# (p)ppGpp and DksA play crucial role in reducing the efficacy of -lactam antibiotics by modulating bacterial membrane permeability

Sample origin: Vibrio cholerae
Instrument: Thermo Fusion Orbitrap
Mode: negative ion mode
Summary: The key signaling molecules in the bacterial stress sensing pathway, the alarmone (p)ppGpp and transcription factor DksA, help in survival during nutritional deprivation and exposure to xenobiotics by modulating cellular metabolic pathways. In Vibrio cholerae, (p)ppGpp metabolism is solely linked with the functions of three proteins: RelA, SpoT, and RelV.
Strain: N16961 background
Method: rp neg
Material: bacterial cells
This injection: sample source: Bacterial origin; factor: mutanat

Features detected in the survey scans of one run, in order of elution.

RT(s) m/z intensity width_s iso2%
595 266.1036 2.4e5 5 -
595 412.2991 1.3e5 7 -
599 215.1653 2.3e5 5 -
599 788.4780 4.9e4 48 -
601 813.4903 3.7e4 46 -
602 233.1548 4.5e5 7 -
602 440.2422 4.9e4 7 -
604 295.1375 6.9e4 16 -
604 485.2829 3.9e4 16 -
606 787.4747 1.1e5 44 -
606 747.5170 7.8e4 23 -
608 283.1375 1.5e5 11 -
608 313.2386 1.1e5 9 -
608 850.4832 6.6e4 32 -
609 293.1796 7.3e4 11 -
611 422.2315 1.0e5 11 -
611 466.2577 4.4e4 7 -
613 719.4871 2.7e6 60 10
613 782.4956 2.9e5 34 -
613 241.1810 2.8e5 7 -
615 714.5084 3.8e6 41 8
620 265.1481 1.6e7 7 5
620 333.1355 2.1e5 7 -
620 307.1586 4.8e4 7 -
620 350.1256 4.7e4 7 -
623 424.2471 5.9e5 7 -
623 250.1450 1.9e5 5 -
623 309.1532 1.6e5 18 -
625 297.1532 1.3e7 12 4
625 365.1405 2.3e5 11 4
627 276.1607 3.5e5 5 -
629 243.1967 1.9e5 5 -
632 450.2628 2.4e6 14 3
632 518.2502 9.3e4 11 -
632 297.2436 7.7e4 9 -
632 455.2417 5.8e4 7 -
634 473.2827 1.9e5 14 6
636 693.4714 5.2e5 50 9
636 716.5242 4.2e5 55 11
638 309.1745 2.1e6 7 -
638 756.4801 1.3e5 37 11
639 269.2124 1.5e6 5 -
639 279.1637 4.2e4 9 -
639 402.1636 4.1e4 9 -
641 323.1686 1.6e5 19 -
641 321.1741 6.8e4 7 -
641 283.2645 4.2e4 9 -
645 311.1688 2.5e7 14 4
645 379.1561 2.9e5 12 4
645 393.2778 4.6e4 7 -
647 353.2004 6.0e5 9 4
647 275.1689 5.4e5 11 5
647 362.2467 6.6e4 7 -
654 688.4925 2.9e6 34 9
654 421.2267 4.8e5 7 3
654 397.2267 2.7e5 9 -
655 686.4769 1.2e6 14 -
655 481.2573 3.3e5 9 3
655 452.2784 2.8e5 7 -
655 754.4644 4.3e4 16 -
659 441.2529 9.5e4 9 -
661 662.4770 2.5e6 16 8
661 730.4644 1.0e5 21 10
661 485.2793 4.3e4 9 -
662 478.2940 3.5e5 5 -
664 452.2784 4.2e6 7 3
664 293.1794 3.7e6 9 4
664 271.2281 1.3e5 7 -
664 520.2658 1.1e5 5 -
664 778.4703 4.1e4 5 -
666 403.3066 5.5e4 7 -
668 325.1845 1.9e7 16 4
668 337.1843 5.3e4 27 -
668 134.8945 4.1e4 21 -
670 393.1718 2.4e5 16 5
670 325.1113 3.9e4 11 -
673 478.2940 2.9e6 7 3
673 546.2815 1.1e5 5 -
673 369.2201 4.7e4 7 -
675 297.2437 2.0e5 7 -
675 691.4559 7.7e4 37 -
678 658.4457 1.3e5 11 -
678 271.2280 7.3e4 7 -
678 782.4959 5.3e4 14 -
678 645.4506 3.8e4 27 -
680 745.5027 8.9e5 52 -
680 715.5116 3.4e5 18 -
680 747.5197 1.9e5 52 12
680 634.4456 1.9e5 14 8
680 728.5239 8.9e4 18 11
686 409.2362 2.3e5 7 -
686 471.3804 5.6e4 5 -
687 688.4926 5.4e6 34 9
687 337.2057 3.7e5 11 -
689 351.2906 1.3e5 7 -
691 483.2730 9.6e5 9 4
691 492.3098 7.8e4 7 -
694 339.2001 8.5e6 20 4
698 435.2518 1.9e5 9 -
698 226.9949 5.5e4 137 -
